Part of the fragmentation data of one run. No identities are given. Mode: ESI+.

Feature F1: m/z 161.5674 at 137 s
```text
80.947 (138)
91.026 (130)
97.064 (113)
99.966 (97)
104.031 (146)
113.036 (126)
126.044 (235)
127.050 (178)
137.987 (69)
139.051 (1000)
139.987 (109)
145.014 (69)
148.059 (397)
```

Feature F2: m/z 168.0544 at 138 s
```text
84.960 (118)
100.994 (33)
115.944 (35)
125.991 (27)
126.043 (141)
133.035 (27)
133.969 (35)
135.052 (39)
139.054 (130)
139.163 (46)
140.975 (22)
145.016 (39)
146.044 (34)
148.055 (29)
150.015 (29)
152.105 (50)
154.059 (35)
155.050 (43)
159.030 (28)
163.009 (36)
168.055 (1000)
```

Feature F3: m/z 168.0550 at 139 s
```text
84.959 (47)
126.045 (81)
139.052 (189)
142.018 (52)
142.038 (71)
146.021 (34)
146.042 (120)
148.055 (214)
160.991 (34)
168.055 (1000)
```

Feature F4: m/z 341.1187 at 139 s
```text
100.990 (71)
129.089 (63)
133.083 (48)
204.023 (85)
210.100 (54)
213.990 (91)
229.102 (85)
258.892 (71)
261.069 (100)
273.845 (51)
293.849 (57)
297.160 (103)
298.327 (71)
301.125 (77)
306.950 (88)
307.174 (77)
320.821 (80)
324.905 (83)
339.100 (114)
339.186 (66)
341.119 (1000)
```

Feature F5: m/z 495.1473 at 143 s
```text
129.068 (57)
184.062 (59)
191.005 (67)
206.052 (77)
208.929 (59)
214.071 (69)
228.108 (82)
233.224 (54)
250.093 (72)
267.006 (84)
316.046 (72)
375.196 (186)
407.101 (104)
411.102 (59)
413.039 (57)
413.080 (116)
427.830 (74)
435.094 (87)
435.196 (72)
461.897 (59)
476.125 (77)
495.154 (1000)
```

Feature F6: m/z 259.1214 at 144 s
```text
111.036 (70)
117.075 (106)
154.944 (73)
170.094 (86)
177.003 (83)
177.051 (73)
181.083 (89)
217.072 (56)
230.094 (73)
232.084 (56)
257.250 (53)
259.119 (1000)
```

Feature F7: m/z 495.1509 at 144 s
```text
131.085 (51)
149.019 (43)
151.060 (55)
194.906 (43)
233.134 (46)
239.101 (77)
254.086 (70)
264.092 (43)
375.198 (89)
376.203 (41)
397.050 (41)
410.777 (70)
420.941 (43)
428.473 (48)
434.901 (41)
447.385 (60)
460.119 (74)
476.584 (104)
479.242 (41)
493.175 (43)
493.249 (57)
495.146 (1000)
```

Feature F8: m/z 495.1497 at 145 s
```text
132.072 (66)
192.097 (68)
203.240 (60)
223.069 (60)
223.117 (48)
240.090 (54)
299.122 (72)
308.965 (52)
321.874 (83)
335.294 (83)
339.197 (52)
368.108 (54)
375.205 (211)
399.068 (60)
416.151 (74)
425.921 (83)
436.279 (62)
445.800 (50)
461.077 (50)
471.254 (60)
472.941 (62)
495.150 (1000)
```

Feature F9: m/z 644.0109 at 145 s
```text
163.010 (66)
164.030 (83)
246.915 (71)
255.031 (114)
280.150 (60)
380.025 (94)
382.929 (89)
386.379 (66)
389.051 (166)
416.944 (69)
426.935 (66)
436.082 (66)
448.946 (80)
510.082 (63)
519.613 (63)
524.178 (86)
569.093 (71)
569.448 (77)
569.969 (77)
603.018 (91)
640.997 (329)
644.016 (1000)
```

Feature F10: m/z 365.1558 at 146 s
```text
115.054 (28)
136.078 (20)
143.085 (40)
145.013 (33)
168.066 (59)
190.839 (34)
208.030 (37)
208.953 (22)
215.020 (21)
233.071 (21)
255.063 (33)
264.062 (30)
304.139 (27)
305.235 (27)
319.136 (51)
321.129 (43)
335.068 (25)
344.159 (34)
363.094 (47)
363.117 (72)
363.160 (1000)
365.155 (948)
```

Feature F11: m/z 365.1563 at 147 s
```text
305.156 (133)
306.161 (29)
363.162 (1000)
365.158 (513)
```

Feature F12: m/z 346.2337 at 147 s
```text
89.060 (483)
90.064 (20)
133.086 (393)
134.088 (49)
177.111 (195)
178.115 (35)
221.139 (51)
239.149 (33)
283.176 (45)
327.202 (1000)
328.204 (276)
329.205 (60)
344.226 (73)
```

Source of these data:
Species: Homo sapiens
Instrument: maXis impact HD
Preparation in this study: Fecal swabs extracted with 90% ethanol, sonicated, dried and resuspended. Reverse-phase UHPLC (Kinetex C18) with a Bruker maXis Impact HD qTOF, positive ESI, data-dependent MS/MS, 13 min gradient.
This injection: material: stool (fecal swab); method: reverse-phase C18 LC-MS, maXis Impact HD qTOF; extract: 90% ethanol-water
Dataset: American Gut Phase 1 - Metabolomics
Keywords: human, stool, fecal, metabolome
